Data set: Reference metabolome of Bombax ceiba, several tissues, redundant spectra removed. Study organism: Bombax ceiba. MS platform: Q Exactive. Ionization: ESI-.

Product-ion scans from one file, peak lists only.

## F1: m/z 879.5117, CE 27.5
  61.9870 7
  71.0125 11
  89.0233 8
  101.0232 11
  113.0234 4
  125.0963 5
  171.1018 5
  185.1177 6
  191.1436 5
  195.1383 9
  197.1177 7
  207.1022 5
  209.1171 6
  223.1330 7
  225.1125 10
  245.1908 10
  253.0925 21
  255.2325 9
  275.2010 6
  289.1809 56
  291.1966 21
  293.2122 100
  294.2148 6
  307.1917 46
  308.1948 5
  309.2077 10
  397.1346 5
  861.4877 5

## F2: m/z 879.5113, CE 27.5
  61.9871 29
  71.0126 11
  85.0282 5
  89.0231 5
  97.0648 5
  101.0232 7
  181.1224 5
  195.1381 9
  209.1179 11
  211.1328 4
  223.1334 7
  227.1277 5
  245.1901 5
  253.0921 15
  263.2024 11
  275.2016 5
  277.2167 4
  289.1810 16
  291.1972 15
  293.2122 100
  294.2154 5
  307.1921 40
  308.1962 5
  309.2074 12
  445.2058 6
  543.2837 9
  721.4166 4
  819.4920 10

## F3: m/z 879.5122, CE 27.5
  61.9870 19
  71.0127 12
  85.0283 4
  87.0075 4
  89.0231 6
  101.0231 7
  109.0645 7
  111.0441 4
  113.0231 6
  171.1018 12
  195.1385 8
  201.1132 7
  207.1021 5
  223.1332 5
  225.1129 8
  235.0821 5
  253.0929 23
  255.2331 16
  275.2013 5
  289.1810 100
  290.1858 9
  291.1966 24
  293.2123 81
  294.2151 6
  307.1903 6
  309.2076 13
  397.1363 10
  525.2709 7

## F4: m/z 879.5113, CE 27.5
  61.9871 7
  71.0125 5
  89.0231 3
  101.0232 5
  125.0962 3
  161.0452 2
  163.1116 3
  185.1173 2
  191.1432 3
  195.1386 7
  207.1017 2
  209.1176 8
  223.1337 6
  225.1126 2
  235.0812 3
  245.1905 9
  253.0929 19
  275.2016 7
  289.1810 39
  290.1837 3
  291.1958 5
  293.2123 100
  294.2146 7
  307.1914 41
  308.1946 3
  309.2097 4

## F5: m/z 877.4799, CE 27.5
  69.0332 5
  71.0126 16
  71.0490 2
  72.9919 2
  73.0281 2
  85.0281 4
  87.0074 3
  89.0232 10
  97.0283 2
  101.0232 9
  113.0235 4
  119.0340 3
  125.0232 2
  125.0959 2
  151.1117 2
  161.0966 3
  175.0233 2
  179.1076 6
  197.1176 32
  198.1208 2
  235.0815 3
  241.1073 2
  255.2327 47
  256.2363 4
  289.1813 2
  291.1979 3
  397.1351 3
  877.4803 100

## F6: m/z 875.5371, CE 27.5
  99.0804 3
  127.1117 2
  139.1119 4
  171.1019 12
  183.1384 3
  211.1334 17
  229.1442 11
  329.2332 100
  330.2366 8

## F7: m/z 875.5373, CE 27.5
  99.0804 5
  127.1118 6
  139.1118 16
  157.1225 2
  171.1018 43
  211.1333 4
  253.0926 2
  291.1967 6
  309.2072 7
  329.2331 100
  330.2366 7

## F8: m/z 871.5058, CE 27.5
  61.9870 5
  85.0282 7
  97.0647 3
  171.1018 18
  183.1383 3
  211.1334 12
  229.1440 9
  289.1812 5
  291.1964 2
  327.2176 100
  328.2209 9

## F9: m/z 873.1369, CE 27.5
  163.0025 22
  243.0294 54
  259.0266 26
  271.0253 47
  272.0315 51
  285.0049 19
  287.0187 31
  299.0197 53
  301.0355 73
  327.0351 23
  329.0310 30
  331.0486 21
  421.0245 23
  435.4831 21
  521.2635 19
  571.0730 100
  587.0540 31
  692.0965 28
  707.0878 27
  721.1001 36
  735.0832 27
  753.0950 34
  801.1462 19
  829.1373 31
  840.1385 95
  841.1469 26
  855.1256 63
  873.1342 93

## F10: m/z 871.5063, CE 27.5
  71.0125 3
  71.0491 2
  83.0489 3
  95.0490 2
  96.9589 4
  97.0647 3
  99.0804 2
  109.0649 2
  125.0962 3
  127.0754 7
  153.0913 4
  163.1120 3
  171.1017 9
  185.1175 10
  197.1177 17
  209.1177 40
  210.1210 3
  211.1335 5
  238.1206 3
  245.1904 3
  253.0919 5
  289.1810 8
  291.1967 2
  307.1914 59
  308.1944 5
  309.2068 8
  325.2019 100
  326.2053 7

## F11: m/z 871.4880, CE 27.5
  70.0288 2
  71.0125 10
  78.9846 9
  79.9560 20
  80.9639 97
  85.0281 4
  87.0076 3
  94.9796 20
  101.0232 3
  106.9796 4
  122.9747 5
  125.0235 3
  134.9747 6
  148.9906 7
  152.9853 8
  164.9854 13
  206.9963 4
  225.0069 20
  871.4877 100

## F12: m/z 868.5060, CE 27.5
  61.9870 100

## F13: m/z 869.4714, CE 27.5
  61.9870 33
  71.0126 10
  78.9846 6
  79.9560 48
  80.9639 75
  85.0283 3
  87.0074 2
  94.9797 18
  96.9588 3
  101.0231 4
  106.9799 2
  122.9747 4
  125.0232 2
  134.9745 5
  136.9905 2
  148.9906 8
  152.9849 6
  164.9852 12
  206.9965 6
  211.1334 9
  225.0068 23
  277.2174 3
  283.0490 4
  341.0537 3
  355.0702 2
  397.1313 2
  575.2538 4
  869.4722 100

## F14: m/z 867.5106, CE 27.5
  61.9871 18
  71.0126 15
  89.0230 10
  101.0232 14
  116.9274 18
  125.0962 9
  153.0913 20
  163.1122 7
  169.1226 9
  171.1017 35
  185.1182 9
  197.1175 20
  209.1177 73
  235.0819 7
  253.0927 23
  289.1811 26
  291.1967 51
  307.1913 99
  308.1947 11
  309.2070 22
  323.2226 100
  324.2261 10
  325.2018 49
  339.2178 7
  525.2719 9
  543.2803 28
  741.4064 8
  849.5003 16

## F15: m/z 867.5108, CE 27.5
  61.9870 7
  71.0125 16
  89.0231 9
  97.0648 7
  101.0233 11
  143.0703 7
  153.0912 7
  169.1225 15
  171.1018 24
  185.1177 8
  209.1174 27
  211.1331 8
  235.0813 8
  245.1905 15
  253.0924 29
  289.1812 55
  291.1966 43
  307.1914 59
  309.2070 100
  310.2116 9
  323.2228 32
  325.2024 15
  339.2176 50
  341.2332 40
  543.2808 9
  545.2976 14
  741.4050 9
  867.4991 11

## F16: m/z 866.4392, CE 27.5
  61.9870 100

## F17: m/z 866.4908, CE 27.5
  61.9870 100

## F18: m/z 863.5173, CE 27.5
  61.9869 5
  71.0125 5
  80.9639 5
  89.0230 2
  101.0230 4
  109.0648 3
  161.0449 2
  235.0818 6
  245.1905 4
  253.0935 11
  255.2330 2
  277.2173 100
  278.2202 9
  289.1810 59
  290.1842 4
  293.2112 3
  307.1920 7
  397.1353 2

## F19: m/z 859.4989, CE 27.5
  61.9871 10
  89.0233 9
  106.0916 5
  171.1019 14
  199.1332 6
  211.1333 9
  235.0828 28
  253.0920 40
  277.2170 68
  291.1978 7
  309.2069 22
  327.2170 100
  355.0868 6
  545.3004 13
  563.3079 15
  733.1888 6
  823.5217 9
  859.4969 27

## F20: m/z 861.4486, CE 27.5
  60.9917 12
  61.9870 38
  71.0125 28
  72.9917 7
  85.0282 7
  87.0076 13
  88.9867 65
  89.0232 28
  97.0648 11
  101.0232 20
  105.0181 10
  113.0233 12
  123.0802 6
  125.0232 8
  125.0962 74
  161.0444 7
  171.1018 91
  179.0553 7
  187.0969 45
  291.1965 29
  293.2122 7
  309.2072 100
  310.2107 8
  397.1344 36
  415.1460 11
  689.3368 7
  707.3494 11
  861.4498 78

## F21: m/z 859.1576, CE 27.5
  109.0284 5
  125.0232 2
  137.0236 2
  151.0027 5
  165.0182 3
  243.0286 2
  258.0169 11
  259.0246 9
  271.0250 8
  272.0318 2
  273.0394 7
  274.0114 29
  275.0190 6
  287.0200 11
  288.0276 9
  289.0347 9
  301.0349 25
  313.0340 2
  317.0301 65
  318.0349 6
  329.0298 2
  331.0457 12
  347.0410 22
  348.0442 3
  421.0779 30
  422.0807 4
  437.0722 100
  438.0763 11

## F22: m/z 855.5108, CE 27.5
  69.0333 3
  71.0125 7
  85.0282 10
  89.0231 5
  97.0647 4
  101.0233 6
  113.0234 4
  137.0962 3
  165.1274 4
  171.1017 32
  181.1227 3
  183.1389 4
  211.1333 13
  221.1187 3
  229.1442 10
  235.0817 6
  247.2065 4
  253.0924 21
  291.1966 36
  292.2005 4
  309.2070 100
  310.2105 12
  327.2175 91
  328.2211 11
  545.2966 19
  546.3012 3
  563.3087 5
  855.5098 8

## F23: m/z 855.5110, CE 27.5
  69.0332 4
  71.0125 9
  85.0282 11
  89.0232 5
  97.0282 6
  97.0646 3
  101.0232 8
  111.0804 6
  113.0232 4
  137.0961 5
  161.0448 4
  165.1275 4
  171.1017 35
  183.1382 4
  197.1176 28
  209.1176 3
  211.1333 18
  229.1440 9
  235.0819 11
  253.0926 37
  291.1965 32
  309.2070 92
  310.2104 8
  327.2175 100
  328.2208 10
  545.2954 6
  563.3087 6
  619.4207 5

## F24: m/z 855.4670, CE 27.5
  61.9870 31
  64.0624 14
  78.9578 24
  108.9575 15
  116.9294 13
  123.1376 13
  169.1233 25
  197.1168 18
  209.1187 14
  235.0818 17
  253.0928 35
  277.2174 29
  291.1957 100
  292.1998 21
  293.2126 35
  307.1924 24
  309.2070 92
  310.2076 17
  409.1144 16
  545.2938 20
  710.4382 15
  819.4802 18
  855.4691 58

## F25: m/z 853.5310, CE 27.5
  71.0125 7
  84.0202 2
  89.0233 4
  97.0646 9
  101.0231 5
  113.0231 3
  161.0447 3
  171.1017 10
  185.1176 5
  193.1227 12
  195.1384 8
  209.1179 2
  211.1333 5
  223.1336 4
  225.1491 18
  235.0807 2
  243.1598 7
  253.0925 32
  275.2023 4
  291.1967 5
  293.2121 85
  294.2155 8
  307.1918 3
  309.2069 8
  341.2330 100
  342.2368 9
  577.3231 4
  617.4417 7

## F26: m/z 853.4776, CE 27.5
  63.9611 2
  71.0125 10
  73.0281 2
  78.9846 8
  79.9561 42
  80.9639 100
  85.0282 4
  87.0074 4
  94.9796 22
  96.9586 2
  97.0281 2
  101.0232 3
  106.9796 4
  122.9747 6
  125.0233 4
  134.9748 5
  136.9902 2
  148.9903 10
  152.9852 5
  164.9854 13
  206.9961 5
  225.0069 21
  559.2608 2
  853.4776 99

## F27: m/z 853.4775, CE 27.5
  71.0125 8
  73.0281 2
  78.9846 5
  79.9560 24
  80.9639 67
  85.0280 2
  87.0075 3
  94.9796 15
  97.0282 2
  101.0232 2
  106.9796 4
  122.9746 3
  125.0237 2
  134.9746 5
  136.9902 1
  148.9904 5
  152.9857 6
  164.9852 11
  206.9963 4
  225.0070 17
  283.0497 2
  341.0536 2
  559.2586 2
  853.4772 100

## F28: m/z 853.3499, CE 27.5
  183.0444 2
  211.0394 3
  227.0345 6
  255.0296 10
  259.0243 2
  271.0247 4
  272.0320 4
  283.0246 100
  284.0281 7
  285.0403 2
  297.0400 2
  325.0353 6
  403.0665 8
  733.3069 3
  853.3495 37

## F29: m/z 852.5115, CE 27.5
  61.9870 100

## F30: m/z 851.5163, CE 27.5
  59.0125 5
  71.0125 6
  87.0076 2
  89.0232 4
  101.0232 6
  111.0806 3
  113.0232 3
  125.0962 3
  165.1276 3
  181.1227 4
  197.1176 17
  211.1331 3
  235.0821 5
  239.1278 2
  247.2065 3
  253.0927 15
  273.1859 3
  291.1967 46
  292.1995 4
  308.1989 2
  309.2071 91
  310.2102 6
  323.2226 100
  324.2259 9
  527.2853 4
  545.2968 10
  559.3118 3
  851.5086 4

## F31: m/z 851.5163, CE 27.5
  59.0126 5
  71.0125 7
  89.0231 4
  101.0232 6
  113.0236 3
  165.1276 5
  167.1435 3
  181.1227 5
  193.1233 3
  195.1375 2
  197.1184 3
  211.1332 4
  221.1547 3
  235.0813 4
  247.2072 5
  253.0925 12
  273.1866 4
  291.1967 67
  292.1997 6
  309.2071 100
  310.2109 9
  323.2227 63
  324.2263 7
  527.2873 4
  545.2963 20
  546.2998 4
  559.3145 3
  851.5151 6

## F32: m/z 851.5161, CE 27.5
  59.0125 7
  71.0125 6
  89.0232 4
  97.0282 3
  101.0232 6
  111.0077 2
  113.0234 3
  161.0449 3
  163.1122 3
  165.1278 8
  169.1227 5
  171.1021 3
  181.1227 2
  195.1385 3
  197.1175 6
  209.1180 3
  235.0817 3
  247.2064 6
  253.0926 18
  273.1865 4
  291.1967 100
  292.1998 9
  309.2072 87
  310.2104 9
  323.2229 85
  324.2261 8
  559.3114 4
  725.4132 4

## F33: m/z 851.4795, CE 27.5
  59.0125 9
  61.9870 8
  71.0126 10
  83.0489 5
  89.0232 6
  101.0232 7
  125.0960 11
  153.0912 19
  163.1120 9
  171.1018 31
  185.1174 11
  197.1177 12
  209.1177 68
  210.1209 5
  245.1909 10
  253.0926 17
  289.1810 47
  290.1844 5
  291.1966 7
  305.1761 8
  307.1914 100
  308.1949 9
  309.2071 11
  325.2018 30
  543.2812 18
  735.3958 5
  833.4672 5
  851.4803 5

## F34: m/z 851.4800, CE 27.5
  59.0125 14
  61.9870 5
  71.0125 14
  85.0284 5
  89.0229 9
  97.0283 14
  97.0649 9
  101.0232 11
  111.0076 8
  125.0599 10
  143.0704 30
  151.1120 17
  169.1226 87
  171.1014 7
  195.1380 7
  197.1174 11
  213.1130 12
  253.0929 29
  291.1967 77
  292.2009 7
  293.2118 16
  309.2071 100
  310.2105 9
  323.2226 94
  324.2253 9
  725.4125 71
  726.4155 16
  851.4783 44

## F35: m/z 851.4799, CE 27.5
  59.0125 10
  61.9870 67
  71.0125 12
  96.9589 6
  101.0232 10
  109.0648 9
  125.0960 7
  153.0910 14
  163.1120 8
  171.1017 31
  185.1175 12
  191.1435 9
  197.1175 14
  207.1018 5
  209.1177 39
  211.1334 7
  235.0816 6
  245.1905 17
  253.0923 18
  289.1809 100
  290.1843 10
  291.1968 6
  307.1913 85
  308.1940 6
  309.2068 6
  325.2019 34
  543.2800 10
  833.4701 11

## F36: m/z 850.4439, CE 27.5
  61.9870 100
  289.1809 5
  307.1913 3

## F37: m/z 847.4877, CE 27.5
  63.9611 2
  71.0125 11
  73.0283 2
  78.9846 8
  79.9561 20
  80.9639 98
  85.0281 3
  87.0075 3
  94.9796 23
  97.0283 2
  101.0232 3
  106.9796 4
  122.9747 5
  125.0234 4
  134.9749 7
  136.9904 3
  148.9904 9
  152.9854 10
  164.9854 21
  206.9964 5
  225.0070 35
  255.2331 3
  537.2693 2
  591.2509 3
  847.4871 100

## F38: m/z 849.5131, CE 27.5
  59.0125 3
  78.9577 80
  79.9561 3
  80.9639 12
  94.9795 3
  96.9684 17
  152.9949 17
  195.1383 12
  223.0009 6
  225.0070 3
  241.0114 29
  255.2325 48
  256.2364 6
  259.0220 2
  277.2170 13
  295.2279 30
  296.2314 3
  391.2255 3
  553.2792 2
  849.5112 100

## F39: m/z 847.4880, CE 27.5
  63.9611 2
  71.0125 8
  78.9846 7
  79.9561 15
  80.9639 79
  85.0282 3
  87.0075 4
  94.9796 19
  96.9590 2
  97.0284 2
  101.0234 3
  106.9798 3
  122.9747 4
  125.0234 4
  134.9748 6
  136.9904 2
  148.9904 7
  152.9854 7
  164.9854 16
  206.9964 4
  225.0071 25
  255.2330 2
  537.2723 2
  591.2499 2
  847.4875 100

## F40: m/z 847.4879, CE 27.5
  63.9611 2
  71.0125 9
  73.0282 2
  78.9846 7
  79.9561 19
  80.9639 81
  85.0282 3
  87.0074 3
  94.9796 19
  97.0282 2
  101.0232 3
  106.9799 3
  122.9748 5
  125.0233 3
  134.9748 6
  136.9901 2
  148.9906 7
  152.9854 6
  164.9854 15
  206.9966 4
  225.0069 24
  255.2329 2
  537.2751 2
  847.4869 100

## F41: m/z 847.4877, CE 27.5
  61.9868 1
  63.9610 2
  71.0125 8
  73.0282 2
  78.9847 6
  79.9560 17
  80.9639 74
  85.0282 4
  87.0074 2
  94.9796 18
  96.9590 2
  97.0284 2
  101.0232 2
  106.9796 3
  122.9745 3
  125.0234 4
  134.9746 5
  136.9902 2
  148.9904 7
  152.9853 6
  164.9854 13
  206.9961 3
  225.0070 21
  255.2325 2
  537.2737 2
  591.2443 1
  847.4872 100

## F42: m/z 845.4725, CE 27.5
  61.9870 3
  71.0124 7
  78.9846 6
  79.9561 14
  80.9639 88
  87.0072 3
  94.9796 18
  106.9797 4
  122.9747 6
  134.9744 6
  148.9905 7
  152.9853 8
  164.9854 13
  181.0618 2
  190.1810 2
  225.0068 20
  402.9240 3
  589.2427 3
  708.5751 3
  845.4731 100

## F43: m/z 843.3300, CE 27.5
  59.0124 4
  61.9870 6
  71.0125 6
  85.0281 5
  99.0079 2
  101.0232 3
  108.0205 61
  109.0288 10
  113.0231 2
  152.0106 100
  153.0184 6
  163.0392 4
  315.0725 2
  429.1038 10
  665.2817 3
  843.3276 63

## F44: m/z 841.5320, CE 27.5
  97.0283 4
  111.0804 3
  165.1280 3
  171.1017 4
  195.1384 7
  197.1176 8
  211.1332 3
  221.1546 4
  223.1340 3
  247.2061 3
  253.0926 9
  277.2174 3
  291.1966 28
  292.2004 2
  295.2278 25
  309.2071 100
  310.2106 8

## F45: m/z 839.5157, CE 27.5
  59.0125 2
  61.9870 14
  69.0332 2
  71.0124 3
  80.9638 4
  96.9587 5
  97.0284 10
  125.0959 3
  163.1120 2
  165.1279 5
  171.1021 8
  185.1177 2
  193.1225 2
  209.1176 3
  211.1338 9
  227.1279 3
  247.2067 4
  253.0930 6
  291.1965 49
  292.2003 11
  293.2120 41
  294.2159 3
  309.2070 100
  310.2106 18
  311.2186 6

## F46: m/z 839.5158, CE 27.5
  59.0125 8
  71.0125 7
  89.0232 5
  101.0232 6
  111.0807 3
  113.0234 3
  161.0444 3
  171.1017 7
  181.1230 3
  195.1384 6
  197.1176 17
  211.1334 13
  235.0820 7
  253.0925 23
  277.2172 16
  291.1966 26
  292.1999 4
  293.2122 18
  309.2071 71
  310.2104 9
  311.2226 100
  312.2260 9
  327.2180 5
  343.2123 11
  527.2863 3
  545.2966 8
  547.3105 5
  839.5115 8

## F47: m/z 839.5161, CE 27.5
  59.0125 8
  71.0125 6
  85.0283 8
  89.0232 4
  97.0646 3
  101.0232 6
  113.0231 4
  161.0447 3
  171.1018 22
  183.1385 3
  195.1384 7
  211.1333 16
  221.1180 3
  223.1333 6
  229.1440 11
  235.0818 6
  253.0926 34
  254.0959 2
  275.2013 5
  291.1969 5
  293.2122 100
  294.2152 9
  309.2072 8
  327.2177 85
  328.2211 10
  563.3063 6
  603.4263 4

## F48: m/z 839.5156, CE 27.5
  59.0125 5
  71.0126 6
  85.0283 2
  89.0232 4
  101.0233 6
  113.0235 3
  113.0960 2
  165.1277 3
  167.1428 4
  181.1220 3
  183.1384 2
  195.1383 11
  211.1333 5
  235.0819 5
  247.2064 4
  253.0926 10
  291.1967 31
  292.2006 4
  293.2123 12
  309.2071 80
  310.2103 10
  311.2227 100
  312.2261 10
  527.2869 2
  545.2963 14
  546.2979 3
  547.3121 7
  839.5119 12

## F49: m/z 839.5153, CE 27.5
  61.9870 2
  121.1012 6
  125.0962 6
  171.1019 4
  185.1176 11
  197.1173 2
  211.1334 57
  212.1365 2
  253.0927 5
  289.1812 3
  290.1843 3
  291.1966 100
  292.2001 9
  293.2119 10
  307.1914 2
  308.1953 2
  309.2069 17

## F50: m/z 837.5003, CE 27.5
  59.0125 3
  61.9870 58
  80.9640 4
  97.0285 2
  109.0650 4
  123.0441 4
  125.0962 5
  137.0962 5
  163.1118 7
  181.1228 2
  185.1177 11
  191.1434 9
  207.1023 6
  211.1332 4
  225.1130 6
  245.1908 18
  253.0923 7
  271.1714 3
  289.1809 100
  290.1845 7
  291.1964 7
  293.2122 19
  307.1914 89
  308.1951 7

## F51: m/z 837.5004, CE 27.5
  59.0125 4
  71.0126 4
  89.0230 3
  101.0232 2
  113.0960 2
  165.1276 3
  181.1226 3
  195.1382 3
  211.1330 4
  221.1543 3
  235.0819 3
  247.2066 4
  253.0925 6
  273.1855 3
  291.1967 40
  292.2000 3
  309.2071 100
  310.2103 9
  311.2222 3
  527.2881 2
  545.2968 16
  546.2973 2
  837.5003 5
